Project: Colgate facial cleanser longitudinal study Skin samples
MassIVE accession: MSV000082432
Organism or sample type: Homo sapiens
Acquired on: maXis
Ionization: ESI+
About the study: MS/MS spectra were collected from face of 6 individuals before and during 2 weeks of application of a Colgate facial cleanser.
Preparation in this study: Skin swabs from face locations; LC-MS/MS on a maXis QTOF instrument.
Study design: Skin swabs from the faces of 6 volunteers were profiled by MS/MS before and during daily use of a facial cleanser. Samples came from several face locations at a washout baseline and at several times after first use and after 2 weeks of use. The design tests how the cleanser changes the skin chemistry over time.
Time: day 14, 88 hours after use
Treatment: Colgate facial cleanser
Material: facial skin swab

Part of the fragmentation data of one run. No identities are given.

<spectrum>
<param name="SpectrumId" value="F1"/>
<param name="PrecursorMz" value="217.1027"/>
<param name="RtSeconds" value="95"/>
<mz_array>130.068 144.082 149.128 171.133 180.151 186.120 200.129 203.134 217.105</mz_array>
<intensity_array>24 24 14 8 19 28 18 19 100</intensity_array>
</spectrum>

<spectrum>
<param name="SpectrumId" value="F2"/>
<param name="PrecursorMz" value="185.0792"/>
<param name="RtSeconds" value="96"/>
<mz_array>98.984 159.964 160.969 170.052 185.078</mz_array>
<intensity_array>11 12 12 14 100</intensity_array>
</spectrum>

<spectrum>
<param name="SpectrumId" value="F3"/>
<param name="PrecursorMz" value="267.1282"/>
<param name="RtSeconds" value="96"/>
<mz_array>165.124 166.085 202.076 204.846 204.884 209.112 209.193 215.027 219.945 225.081 227.200 233.230 265.213</mz_array>
<intensity_array>41 69 95 22 74 85 83 100 49 73 19 92 85</intensity_array>
</spectrum>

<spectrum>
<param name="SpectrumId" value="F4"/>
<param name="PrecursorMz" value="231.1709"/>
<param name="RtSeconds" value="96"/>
<mz_array>132.102 185.154 185.174 201.127 229.157 229.214 231.174</mz_array>
<intensity_array>16 9 9 4 6 6 100</intensity_array>
</spectrum>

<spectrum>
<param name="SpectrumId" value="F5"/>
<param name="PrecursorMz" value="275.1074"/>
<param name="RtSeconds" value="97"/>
<mz_array>125.064 159.093 202.091 204.041 240.064 257.141 260.117 260.146 273.182</mz_array>
<intensity_array>48 49 100 30 45 53 64 63 11</intensity_array>
</spectrum>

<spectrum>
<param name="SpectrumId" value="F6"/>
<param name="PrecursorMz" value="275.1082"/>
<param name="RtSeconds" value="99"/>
<mz_array>163.154 163.175 194.083 195.117 200.101 202.083 221.191 231.110 232.093 234.950 240.054 242.160 258.075 259.057 273.085 275.107</mz_array>
<intensity_array>2 3 10 13 8 17 12 6 10 9 8 5 7 8 10 100</intensity_array>
</spectrum>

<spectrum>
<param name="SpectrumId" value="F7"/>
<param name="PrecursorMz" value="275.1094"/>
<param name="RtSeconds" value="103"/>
<mz_array>120.079 145.076 159.090 161.086 171.061 172.121 184.103 187.103 202.080 203.102 213.127 230.096 234.931 253.155 257.076 257.113 272.173 275.106</mz_array>
<intensity_array>6 6 7 8 7 7 6 15 13 10 7 7 6 7 9 10 7 100</intensity_array>
</spectrum>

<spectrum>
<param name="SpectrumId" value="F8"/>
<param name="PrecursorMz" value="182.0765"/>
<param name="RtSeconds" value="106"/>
<mz_array>95.045 97.972 114.970 131.973 140.028 141.957 155.131 157.961 159.969 165.056 177.980 182.077</mz_array>
<intensity_array>26 22 26 29 12 17 27 11 100 22 23 49</intensity_array>
</spectrum>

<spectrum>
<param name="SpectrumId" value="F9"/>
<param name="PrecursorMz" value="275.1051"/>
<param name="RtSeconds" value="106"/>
<mz_array>84.046 159.096 184.070 185.078 187.106 188.067 202.084 209.063 215.142 217.106 221.117 229.997 241.171 257.154 259.102 275.106</mz_array>
<intensity_array>5 9 10 5 6 4 13 5 6 3 3 6 5 1 4 100</intensity_array>
</spectrum>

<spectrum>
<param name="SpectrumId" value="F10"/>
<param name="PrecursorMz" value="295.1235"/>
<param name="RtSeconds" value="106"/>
<mz_array>86.094 120.077 136.068 137.088 155.144 157.120 166.084 167.082 186.091 208.987 237.138 237.213 241.204 255.240 278.105 293.116 293.220 295.126</mz_array>
<intensity_array>19 59 15 12 18 15 100 11 24 9 14 15 11 13 10 34 12 68</intensity_array>
</spectrum>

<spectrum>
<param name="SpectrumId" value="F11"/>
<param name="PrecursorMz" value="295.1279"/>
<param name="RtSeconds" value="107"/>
<mz_array>128.066 129.093 130.046 136.073 149.059 156.078 166.084 182.079 203.157 224.105 224.971 237.222 248.107 251.095 255.228 277.081 278.097 293.107</mz_array>
<intensity_array>35 46 57 82 26 26 100 36 50 40 23 44 35 41 75 28 28 37</intensity_array>
</spectrum>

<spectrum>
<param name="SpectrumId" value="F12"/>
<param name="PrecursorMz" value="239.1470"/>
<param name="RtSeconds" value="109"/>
<mz_array>109.100 125.130 133.087 137.130 177.114 200.206 221.074 221.114 223.199 225.949 233.097</mz_array>
<intensity_array>24 15 100 21 8 7 12 9 24 5 16</intensity_array>
</spectrum>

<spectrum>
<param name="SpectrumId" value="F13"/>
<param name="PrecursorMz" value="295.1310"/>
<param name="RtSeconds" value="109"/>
<mz_array>136.080 149.134 166.086 167.096 171.081 183.133 186.085 189.076 205.097 219.048 232.090 247.108 253.096 273.141 278.095 293.065 293.109 295.131</mz_array>
<intensity_array>17 14 75 16 13 14 23 16 14 10 10 11 13 10 11 10 15 100</intensity_array>
</spectrum>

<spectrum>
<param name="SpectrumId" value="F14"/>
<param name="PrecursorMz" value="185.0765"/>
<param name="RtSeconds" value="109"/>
<mz_array>114.967 117.985 131.080 166.148 167.097 170.056</mz_array>
<intensity_array>51 100 59 33 63 88</intensity_array>
</spectrum>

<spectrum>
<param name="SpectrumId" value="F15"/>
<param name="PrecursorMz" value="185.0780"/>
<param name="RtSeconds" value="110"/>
<mz_array>114.965 153.056 157.972 170.059 185.078</mz_array>
<intensity_array>8 8 11 7 100</intensity_array>
</spectrum>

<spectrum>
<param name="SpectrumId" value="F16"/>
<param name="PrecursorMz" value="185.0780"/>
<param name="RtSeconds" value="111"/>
<mz_array>159.969 161.968 167.998 185.076</mz_array>
<intensity_array>10 7 12 100</intensity_array>
</spectrum>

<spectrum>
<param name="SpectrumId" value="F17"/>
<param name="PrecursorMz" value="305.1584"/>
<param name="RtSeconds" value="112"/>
<mz_array>102.056 107.076 131.069 138.059 155.081 205.125 228.175 263.013 281.035 287.016 287.080 298.187 305.158</mz_array>
<intensity_array>6 12 8 7 7 11 4 7 4 2 7 8 100</intensity_array>
</spectrum>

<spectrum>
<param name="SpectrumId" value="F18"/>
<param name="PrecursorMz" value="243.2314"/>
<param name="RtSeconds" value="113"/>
<mz_array>86.095 129.102 148.970 184.040 201.184 225.151 229.148 243.232</mz_array>
<intensity_array>27 23 16 5 37 30 19 100</intensity_array>
</spectrum>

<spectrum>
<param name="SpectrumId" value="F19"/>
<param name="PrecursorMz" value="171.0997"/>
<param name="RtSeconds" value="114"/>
<mz_array>97.986 149.096 171.097</mz_array>
<intensity_array>20 5 100</intensity_array>
</spectrum>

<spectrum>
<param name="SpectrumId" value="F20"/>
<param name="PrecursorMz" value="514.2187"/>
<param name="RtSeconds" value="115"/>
<mz_array>148.061 176.111 183.114 199.074 230.109 235.089 246.092 249.098 267.103 291.076 310.109 337.140 343.194 363.146 408.204 489.099 491.254 512.240</mz_array>
<intensity_array>100 40 35 33 22 79 21 29 24 25 25 24 33 23 22 29 23 27</intensity_array>
</spectrum>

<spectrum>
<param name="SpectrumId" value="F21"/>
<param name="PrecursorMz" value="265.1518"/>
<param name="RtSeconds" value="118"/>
<mz_array>120.080 120.947 183.097 192.067 205.085 222.107 247.137 249.229 259.115</mz_array>
<intensity_array>100 13 26 38 42 31 30 36 13</intensity_array>
</spectrum>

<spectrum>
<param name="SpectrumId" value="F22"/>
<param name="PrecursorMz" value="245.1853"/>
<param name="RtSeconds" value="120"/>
<mz_array>84.049 86.095 132.031 158.971 184.096 232.001 245.182</mz_array>
<intensity_array>13 22 11 12 12 4 100</intensity_array>
</spectrum>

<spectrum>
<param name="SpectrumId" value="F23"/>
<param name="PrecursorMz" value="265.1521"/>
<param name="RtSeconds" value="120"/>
<mz_array>118.089 120.078 121.082 148.118 157.111 159.074 166.084 180.063 205.120 212.127 217.990 247.119 248.088 248.134 256.938 259.117 263.156 265.151</mz_array>
<intensity_array>19 42 17 19 11 18 27 14 14 15 22 13 15 12 15 26 16 100</intensity_array>
</spectrum>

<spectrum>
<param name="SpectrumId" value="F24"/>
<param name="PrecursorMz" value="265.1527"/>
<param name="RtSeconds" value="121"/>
<mz_array>99.039 109.100 120.079 147.078 149.132 156.071 167.085 177.012 191.060 223.091 238.023 239.143 247.110 247.139 261.115 263.200</mz_array>
<intensity_array>58 14 100 75 89 57 56 54 59 43 62 74 54 73 90 40</intensity_array>
</spectrum>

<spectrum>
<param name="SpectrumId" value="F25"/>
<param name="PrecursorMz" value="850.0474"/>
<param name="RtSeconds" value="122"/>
<mz_array>161.031 255.994 290.112 360.941 441.989 477.095 524.110 543.271 544.960 563.964 564.931 675.982 676.997 693.981 807.998 809.002 810.001 850.047</mz_array>
<intensity_array>4 4 5 4 5 5 4 4 4 12 5 15 5 5 100 13 6 22</intensity_array>
</spectrum>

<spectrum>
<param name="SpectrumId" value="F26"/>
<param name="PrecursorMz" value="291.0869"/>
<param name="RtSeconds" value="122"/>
<mz_array>106.040 123.041 124.046 132.103 139.035 140.044 161.064 165.055 202.125 213.123 219.062 229.108 250.967 257.137 257.204 262.042 289.190 291.089</mz_array>
<intensity_array>9 35 12 11 100 9 10 54 11 10 14 12 10 17 14 9 9 54</intensity_array>
</spectrum>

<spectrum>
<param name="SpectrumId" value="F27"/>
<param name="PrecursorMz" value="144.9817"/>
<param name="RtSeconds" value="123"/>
<mz_array>84.956 121.960</mz_array>
<intensity_array>87 100</intensity_array>
</spectrum>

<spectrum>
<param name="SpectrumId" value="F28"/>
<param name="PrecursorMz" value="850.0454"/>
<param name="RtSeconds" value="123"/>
<mz_array>212.101 225.936 248.905 258.956 317.941 431.936 523.939 563.968 635.970 675.963 675.994 695.970 754.154 807.997 808.998 809.993 825.085 850.051</mz_array>
<intensity_array>4 5 4 5 6 6 7 7 6 7 11 6 6 100 13 4 5 39</intensity_array>
</spectrum>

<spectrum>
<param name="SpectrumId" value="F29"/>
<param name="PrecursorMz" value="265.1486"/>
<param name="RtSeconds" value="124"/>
<mz_array>95.088 128.070 166.081 172.083 192.103 203.106 204.095 205.083 207.104 213.029 221.144 231.880 241.112 243.065 249.113 249.144 265.151</mz_array>
<intensity_array>17 19 11 15 20 19 16 23 23 19 14 17 14 13 19 16 100</intensity_array>
</spectrum>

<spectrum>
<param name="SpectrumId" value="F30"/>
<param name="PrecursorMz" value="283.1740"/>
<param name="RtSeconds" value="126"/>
<mz_array>89.059 95.083 111.083 133.086 138.061 167.175 168.151 177.110 178.112 195.117 207.213 221.149 223.088 223.124 239.149 243.242 265.217 283.170</mz_array>
<intensity_array>13 11 14 41 12 8 12 45 10 18 9 10 8 8 9 18 8 100</intensity_array>
</spectrum>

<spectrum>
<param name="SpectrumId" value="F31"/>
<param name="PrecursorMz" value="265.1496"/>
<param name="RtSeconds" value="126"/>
<mz_array>166.087 167.090 173.055 175.072 193.046 199.176 201.121 205.088 214.011 223.131 242.073 242.131 246.087 247.125 249.092 249.146 249.224 265.152</mz_array>
<intensity_array>45 20 14 19 29 13 17 25 28 11 9 18 19 10 29 9 6 100</intensity_array>
</spectrum>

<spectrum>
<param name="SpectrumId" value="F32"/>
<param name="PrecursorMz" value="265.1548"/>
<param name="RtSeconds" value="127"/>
<mz_array>83.063 117.072 157.101 166.084 167.075 193.128 215.006 219.111 225.023 247.239 249.152</mz_array>
<intensity_array>35 45 15 100 37 34 49 37 31 20 30</intensity_array>
</spectrum>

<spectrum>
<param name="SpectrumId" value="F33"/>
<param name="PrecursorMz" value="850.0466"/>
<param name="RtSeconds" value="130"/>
<mz_array>275.944 299.923 319.932 329.974 347.979 391.934 403.972 431.948 494.676 543.954 563.941 640.220 655.994 675.971 676.978 807.991 808.993 850.050</mz_array>
<intensity_array>7 13 8 5 6 5 8 8 7 7 6 5 7 18 7 100 13 32</intensity_array>
</spectrum>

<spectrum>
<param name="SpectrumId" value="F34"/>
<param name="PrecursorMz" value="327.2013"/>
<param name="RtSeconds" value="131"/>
<mz_array>89.061 120.083 129.054 133.079 163.102 163.146 172.143 177.111 183.105 193.048 201.129 213.165 221.139 239.170 265.146 267.123 283.145 304.171</mz_array>
<intensity_array>100 95 54 52 67 54 51 78 46 49 45 87 41 46 42 50 46 54</intensity_array>
</spectrum>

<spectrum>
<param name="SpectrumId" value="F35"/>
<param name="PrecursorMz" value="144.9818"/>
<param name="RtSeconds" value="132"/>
<mz_array>104.004 121.967 122.012 122.111 144.984</mz_array>
<intensity_array>18 100 4 7 63</intensity_array>
</spectrum>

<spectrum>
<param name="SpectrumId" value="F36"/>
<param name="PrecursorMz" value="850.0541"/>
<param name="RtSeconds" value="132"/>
<mz_array>213.909 234.973 249.105 259.936 275.095 320.914 322.140 324.015 359.935 360.905 543.960 563.964 623.223 675.966 807.986 808.991 809.073 850.047</mz_array>
<intensity_array>6 5 5 6 8 6 5 7 8 6 10 9 6 12 100 30 12 21</intensity_array>
</spectrum>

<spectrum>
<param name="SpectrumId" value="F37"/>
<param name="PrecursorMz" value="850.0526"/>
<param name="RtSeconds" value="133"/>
<mz_array>158.089 175.989 223.118 233.976 280.034 299.187 327.185 328.971 352.161 543.975 588.249 597.039 675.970 705.325 808.004 809.034 810.029 850.054</mz_array>
<intensity_array>4 9 4 5 4 4 4 4 4 6 5 4 11 5 100 19 8 45</intensity_array>
</spectrum>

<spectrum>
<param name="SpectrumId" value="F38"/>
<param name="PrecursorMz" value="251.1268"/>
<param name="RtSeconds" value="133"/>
<mz_array>83.024 125.130 173.138 176.083 179.119 192.095 207.040 208.991 217.090 227.166 229.014 233.215 251.128</mz_array>
<intensity_array>10 11 13 10 12 7 12 3 11 8 7 6 100</intensity_array>
</spectrum>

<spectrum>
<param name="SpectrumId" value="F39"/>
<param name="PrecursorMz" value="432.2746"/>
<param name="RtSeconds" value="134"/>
<mz_array>175.071 177.110 203.069 231.164 239.133 256.133 262.065 284.127 286.153 297.157 302.143 303.158 325.202 412.285 415.221 415.253 417.249 432.270</mz_array>
<intensity_array>40 17 22 65 28 56 18 64 25 23 23 49 22 22 21 100 22 60</intensity_array>
</spectrum>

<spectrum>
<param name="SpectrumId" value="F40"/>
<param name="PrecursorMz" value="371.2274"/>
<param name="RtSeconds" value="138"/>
<mz_array>89.058 99.042 112.073 133.086 147.064 177.111 178.113 185.120 250.186 291.184 292.975 298.161 309.191 320.012 325.107 327.197 328.212 371.232</mz_array>
<intensity_array>30 14 16 42 18 64 14 14 16 14 21 14 24 19 14 18 25 100</intensity_array>
</spectrum>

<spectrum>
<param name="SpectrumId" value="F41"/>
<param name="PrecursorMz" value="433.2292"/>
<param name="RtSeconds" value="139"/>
<mz_array>104.054 133.089 157.080 184.073 203.069 231.171 273.151 274.145 284.132 285.122 301.106 302.139 320.104 371.218 415.206 415.257 417.268 433.228</mz_array>
<intensity_array>18 26 14 13 27 55 14 30 100 26 12 74 12 16 14 98 14 28</intensity_array>
</spectrum>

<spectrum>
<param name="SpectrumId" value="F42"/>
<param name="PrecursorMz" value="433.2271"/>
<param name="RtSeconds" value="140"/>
<mz_array>133.085 156.077 169.106 175.073 184.068 185.055 203.066 231.170 256.123 284.126 302.138 303.134 304.148 347.099 347.167 415.254 416.258 433.231</mz_array>
<intensity_array>30 12 14 12 14 17 37 25 25 96 100 14 12 12 17 57 24 30</intensity_array>
</spectrum>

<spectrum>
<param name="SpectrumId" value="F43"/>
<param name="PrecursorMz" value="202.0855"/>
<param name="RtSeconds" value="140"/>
<mz_array>112.076 132.100 141.167 156.075 158.118 165.125 175.108 184.073 184.106 185.079 202.085</mz_array>
<intensity_array>10 36 11 22 12 8 11 48 15 15 100</intensity_array>
</spectrum>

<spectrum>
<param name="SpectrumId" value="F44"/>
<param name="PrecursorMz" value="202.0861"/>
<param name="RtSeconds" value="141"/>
<mz_array>86.089 129.087 132.098 141.095 143.108 154.065 157.077 158.112 159.084 160.067 175.113 175.137 183.095 184.073 185.082 186.110 202.086</mz_array>
<intensity_array>11 17 18 15 13 27 16 9 8 11 8 16 18 78 34 10 100</intensity_array>
</spectrum>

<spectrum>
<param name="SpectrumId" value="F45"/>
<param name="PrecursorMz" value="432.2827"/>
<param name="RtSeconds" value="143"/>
<mz_array>114.054 165.045 177.115 185.170 197.134 228.106 231.170 243.135 246.151 267.031 302.125 303.088 303.189 319.676 341.209 415.260 416.257 417.249</mz_array>
<intensity_array>17 13 32 14 14 14 13 17 13 13 14 20 13 14 14 100 29 14</intensity_array>
</spectrum>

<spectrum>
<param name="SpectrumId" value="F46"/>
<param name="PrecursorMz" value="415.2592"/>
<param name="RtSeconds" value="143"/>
<mz_array>90.061 133.089 177.121 178.113 208.106 212.143 246.148 269.175 282.151 282.176 284.162 370.166 371.242 379.198 390.229 399.202 409.180 413.099</mz_array>
<intensity_array>46 72 72 100 47 41 42 58 46 55 47 48 74 48 45 48 56 50</intensity_array>
</spectrum>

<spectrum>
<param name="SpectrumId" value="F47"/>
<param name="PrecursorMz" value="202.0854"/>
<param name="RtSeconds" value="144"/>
<mz_array>101.059 128.089 154.064 156.083 173.062 183.144 184.074 184.135 185.078 202.087</mz_array>
<intensity_array>4 1 8 17 4 5 46 4 15 100</intensity_array>
</spectrum>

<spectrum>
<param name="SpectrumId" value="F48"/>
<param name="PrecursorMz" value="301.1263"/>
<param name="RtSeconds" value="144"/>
<mz_array>144.087 155.079 172.083 173.106 178.095 189.119 201.043 221.154 223.171 232.028 247.185 254.141 259.244 283.179 284.273 286.092 299.202 301.122</mz_array>
<intensity_array>33 25 20 21 21 18 29 26 21 28 20 18 25 27 25 28 24 100</intensity_array>
</spectrum>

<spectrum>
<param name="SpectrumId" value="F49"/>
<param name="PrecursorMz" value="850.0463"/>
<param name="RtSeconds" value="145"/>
<mz_array>225.100 225.935 237.960 243.136 265.014 268.131 299.926 337.146 387.050 388.077 433.948 451.952 461.993 570.270 675.983 808.000 809.006 850.046</mz_array>
<intensity_array>5 6 6 5 7 5 7 5 6 6 5 7 5 5 24 100 25 28</intensity_array>
</spectrum>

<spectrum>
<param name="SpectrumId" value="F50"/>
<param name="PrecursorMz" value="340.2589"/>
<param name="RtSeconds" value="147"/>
<mz_array>88.101 114.094 157.074 159.115 169.092 171.107 204.133 208.141 209.166 210.174 226.188 227.173 281.145 286.272 291.038 322.246 323.251 340.262</mz_array>
<intensity_array>5 7 6 5 4 6 4 5 10 13 5 10 5 4 5 31 7 100</intensity_array>
</spectrum>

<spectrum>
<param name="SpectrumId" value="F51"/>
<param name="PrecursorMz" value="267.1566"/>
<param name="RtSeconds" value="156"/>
<mz_array>166.093 170.074 185.106 188.074 191.109 191.179 206.118 222.149 226.118 231.138 240.077 245.039 249.111 249.146 250.117 250.148 251.114 267.155</mz_array>
<intensity_array>3 3 4 5 3 4 4 3 4 3 4 5 19 6 8 4 4 100</intensity_array>
</spectrum>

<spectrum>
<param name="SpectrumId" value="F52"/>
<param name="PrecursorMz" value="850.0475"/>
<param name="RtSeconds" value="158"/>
<mz_array>225.934 228.907 236.961 241.039 261.125 288.006 299.911 340.920 359.942 431.941 553.128 563.968 594.190 655.968 675.977 808.001 809.013 850.051</mz_array>
<intensity_array>6 8 7 7 6 7 7 6 7 7 6 6 6 7 25 100 23 59</intensity_array>
</spectrum>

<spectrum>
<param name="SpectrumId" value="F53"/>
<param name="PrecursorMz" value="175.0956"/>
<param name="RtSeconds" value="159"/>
<mz_array>157.087</mz_array>
<intensity_array>100</intensity_array>
</spectrum>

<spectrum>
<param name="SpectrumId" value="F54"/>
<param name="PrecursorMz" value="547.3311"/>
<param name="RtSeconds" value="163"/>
<mz_array>115.090 133.086 156.994 175.075 177.114 195.068 208.120 240.133 288.158 294.022 314.207 327.203 355.192 459.277 471.258 499.236 526.312 545.219</mz_array>
<intensity_array>16 100 14 14 35 17 19 19 38 15 14 19 18 15 14 15 15 39</intensity_array>
</spectrum>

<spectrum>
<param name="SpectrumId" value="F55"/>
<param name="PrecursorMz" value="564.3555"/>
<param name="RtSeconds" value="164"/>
<mz_array>133.085 144.067 155.107 167.071 176.069 191.071 215.035 279.131 281.164 294.148 306.062 337.181 365.140 503.296 507.339 547.324 548.333 561.318</mz_array>
<intensity_array>37 23 25 33 23 25 36 24 25 25 26 26 26 43 23 100 23 36</intensity_array>
</spectrum>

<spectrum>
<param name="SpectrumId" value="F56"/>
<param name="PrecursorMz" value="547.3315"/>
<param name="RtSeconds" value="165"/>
<mz_array>99.045 115.960 125.109 133.087 169.089 176.152 177.111 205.093 209.114 221.140 225.093 233.121 234.090 264.147 265.167 270.152 545.194 547.337</mz_array>
<intensity_array>21 29 20 100 19 21 87 19 18 65 21 26 23 24 23 29 76 96</intensity_array>
</spectrum>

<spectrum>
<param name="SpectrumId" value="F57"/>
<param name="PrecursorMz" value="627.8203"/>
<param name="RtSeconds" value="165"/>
<mz_array>110.073 120.079 131.088 231.176 238.113 253.093 272.121 284.158 308.148 317.124 344.143 352.164 354.191 365.193 480.228 481.228 577.281 627.817</mz_array>
<intensity_array>79 40 45 51 47 100 66 37 35 36 37 47 37 35 45 39 43 95</intensity_array>
</spectrum>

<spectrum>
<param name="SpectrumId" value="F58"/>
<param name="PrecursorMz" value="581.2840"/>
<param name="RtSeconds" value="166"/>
<mz_array>86.093 181.059 217.052 267.150 286.127 295.105 305.151 315.072 324.147 330.174 343.091 358.162 368.126 379.166 390.243 496.944 578.329 579.331</mz_array>
<intensity_array>55 100 43 46 65 47 43 47 47 42 57 48 47 42 56 53 58 60</intensity_array>
</spectrum>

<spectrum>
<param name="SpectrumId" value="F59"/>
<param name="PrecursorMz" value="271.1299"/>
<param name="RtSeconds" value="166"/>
<mz_array>105.056 109.123 116.069 139.037 161.060 181.050 210.112 211.201 217.121 229.173 229.215 230.146 230.218 233.065 241.097 255.119 255.166 259.090</mz_array>
<intensity_array>11 13 10 16 13 10 18 33 14 13 100 12 22 13 11 14 11 14</intensity_array>
</spectrum>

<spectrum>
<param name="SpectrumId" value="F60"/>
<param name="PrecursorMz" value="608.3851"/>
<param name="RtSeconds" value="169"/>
<mz_array>133.089 134.047 149.102 167.080 177.113 282.133 289.180 295.174 330.131 338.107 547.349 591.325 591.366 592.359 597.457 606.222 606.341 608.393</mz_array>
<intensity_array>19 16 14 15 23 14 17 15 15 17 19 19 37 22 12 20 13 100</intensity_array>
</spectrum>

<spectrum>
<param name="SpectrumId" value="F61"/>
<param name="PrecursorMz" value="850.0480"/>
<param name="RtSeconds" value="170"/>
<mz_array>205.097 214.078 236.959 245.935 247.942 249.109 265.132 359.951 471.967 541.969 543.984 563.964 675.975 676.938 716.291 808.004 809.007 850.060</mz_array>
<intensity_array>7 9 8 11 8 9 7 11 10 8 11 11 25 9 7 100 12 74</intensity_array>
</spectrum>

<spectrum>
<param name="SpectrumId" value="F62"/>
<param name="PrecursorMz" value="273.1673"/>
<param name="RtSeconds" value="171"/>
<mz_array>86.059 89.068 95.078 133.086 155.014 160.104 175.101 177.106 182.100 231.134 234.056 237.144 238.089 238.158 244.060 254.170 263.142 273.168</mz_array>
<intensity_array>10 14 5 44 10 10 8 12 9 8 9 14 9 7 6 6 8 100</intensity_array>
</spectrum>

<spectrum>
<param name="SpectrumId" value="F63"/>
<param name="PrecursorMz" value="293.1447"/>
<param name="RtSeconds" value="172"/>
<mz_array>91.056 131.083 133.085 158.096 160.051 161.070 193.109 194.117 201.095 203.018 208.058 215.178 228.159 230.163 257.180 262.185 275.120 293.141</mz_array>
<intensity_array>26 16 21 19 26 19 19 21 18 21 17 16 16 26 26 21 26 100</intensity_array>
</spectrum>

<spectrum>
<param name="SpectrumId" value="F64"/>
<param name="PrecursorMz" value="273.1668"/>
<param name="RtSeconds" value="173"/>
<mz_array>90.063 95.088 118.088 123.116 133.087 177.113 184.079 217.207 230.220 233.978 250.227 254.132 255.058 273.169</mz_array>
<intensity_array>14 14 16 16 6 16 16 13 12 9 3 20 10 100</intensity_array>
</spectrum>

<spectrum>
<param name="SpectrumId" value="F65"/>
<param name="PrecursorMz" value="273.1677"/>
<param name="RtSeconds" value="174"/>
<mz_array>83.043 143.088 166.124 174.959 176.104 177.093 182.156 206.023 211.128 212.169 212.948 250.012 255.072 255.175 255.225 273.165</mz_array>
<intensity_array>7 7 9 5 9 9 8 3 10 11 10 8 12 10 10 100</intensity_array>
</spectrum>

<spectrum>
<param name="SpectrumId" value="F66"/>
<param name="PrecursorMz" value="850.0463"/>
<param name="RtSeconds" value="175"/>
<mz_array>181.049 232.937 246.923 267.006 269.943 303.119 319.937 346.973 359.930 451.965 543.957 544.951 563.961 675.981 696.001 807.998 809.014 850.053</mz_array>
<intensity_array>5 6 5 5 4 5 9 5 7 7 5 7 9 23 7 100 19 39</intensity_array>
</spectrum>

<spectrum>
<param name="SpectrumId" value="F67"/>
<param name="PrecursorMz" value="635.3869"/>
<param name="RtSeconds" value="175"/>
<mz_array>89.057 123.116 133.083 159.115 229.116 265.164 283.139 301.130 323.177 353.224 365.081 381.245 383.228 430.136 517.252 529.319 566.716 635.390</mz_array>
<intensity_array>44 19 51 28 21 41 19 22 19 41 23 26 21 19 26 21 34 100</intensity_array>
</spectrum>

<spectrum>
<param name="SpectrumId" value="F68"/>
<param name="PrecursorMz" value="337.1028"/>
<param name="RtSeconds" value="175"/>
<mz_array>117.086 139.053 144.073 166.077 173.081 175.055 209.112 241.128 247.144 259.070 261.106 261.194 262.133 291.124 313.129 317.202 335.206 337.103</mz_array>
<intensity_array>9 7 7 6 5 9 8 7 9 6 7 6 9 6 7 5 9 100</intensity_array>
</spectrum>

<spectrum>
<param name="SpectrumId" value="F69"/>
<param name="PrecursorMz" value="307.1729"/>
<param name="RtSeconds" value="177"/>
<mz_array>104.042 109.099 115.083 129.099 133.087 166.063 188.100 191.147 204.984 208.082 215.128 225.150 266.984 273.154 287.103 288.255 289.180 305.136</mz_array>
<intensity_array>96 63 60 37 86 100 55 33 69 64 81 89 47 54 58 58 51 64</intensity_array>
</spectrum>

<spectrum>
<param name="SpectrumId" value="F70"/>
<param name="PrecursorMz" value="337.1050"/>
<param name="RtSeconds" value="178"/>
<mz_array>88.096 89.061 133.090 161.059 177.109 199.137 243.114 245.084 253.109 277.088 279.153 300.179 319.181 329.680 335.064 335.114 335.283 337.103</mz_array>
<intensity_array>13 15 11 11 11 11 14 11 10 12 10 10 11 16 14 11 10 100</intensity_array>
</spectrum>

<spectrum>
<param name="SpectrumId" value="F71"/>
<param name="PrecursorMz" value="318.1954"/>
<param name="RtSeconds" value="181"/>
<mz_array>89.058 108.087 109.097 124.076 133.084 155.098 177.108 193.114 194.123 195.126 202.971 220.113 255.049 267.030 281.152 299.268 302.207 316.164</mz_array>
<intensity_array>56 19 24 17 100 28 21 18 17 21 18 18 18 19 19 17 20 18</intensity_array>
</spectrum>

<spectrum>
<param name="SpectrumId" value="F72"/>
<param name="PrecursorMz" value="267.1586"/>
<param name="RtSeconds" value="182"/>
<mz_array>84.081 95.068 99.044 123.075 135.078 169.123 183.106 190.070 191.068 205.081 207.141 209.120 236.101 249.140 251.160 251.239 267.160</mz_array>
<intensity_array>16 4 18 8 10 14 13 12 15 18 13 53 17 13 14 11 100</intensity_array>
</spectrum>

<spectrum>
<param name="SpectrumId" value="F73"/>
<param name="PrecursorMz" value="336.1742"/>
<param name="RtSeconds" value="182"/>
<mz_array>91.052 103.044 127.079 151.064 181.094 193.053 211.152 228.113 230.145 236.996 253.142 258.141 276.147 277.165 283.163 305.218 316.217 334.170</mz_array>
<intensity_array>62 73 77 57 70 100 74 59 74 77 62 93 57 58 60 73 59 62</intensity_array>
</spectrum>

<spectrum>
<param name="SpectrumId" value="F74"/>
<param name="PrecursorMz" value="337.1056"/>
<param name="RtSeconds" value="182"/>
<mz_array>133.080 179.089 182.113 225.156 231.142 258.107 279.129 279.165 291.018 291.163 295.188 303.143 309.172 313.156 329.189 335.079 335.162 337.107</mz_array>
<intensity_array>7 7 6 10 6 9 7 6 9 6 6 8 6 7 7 6 6 100</intensity_array>
</spectrum>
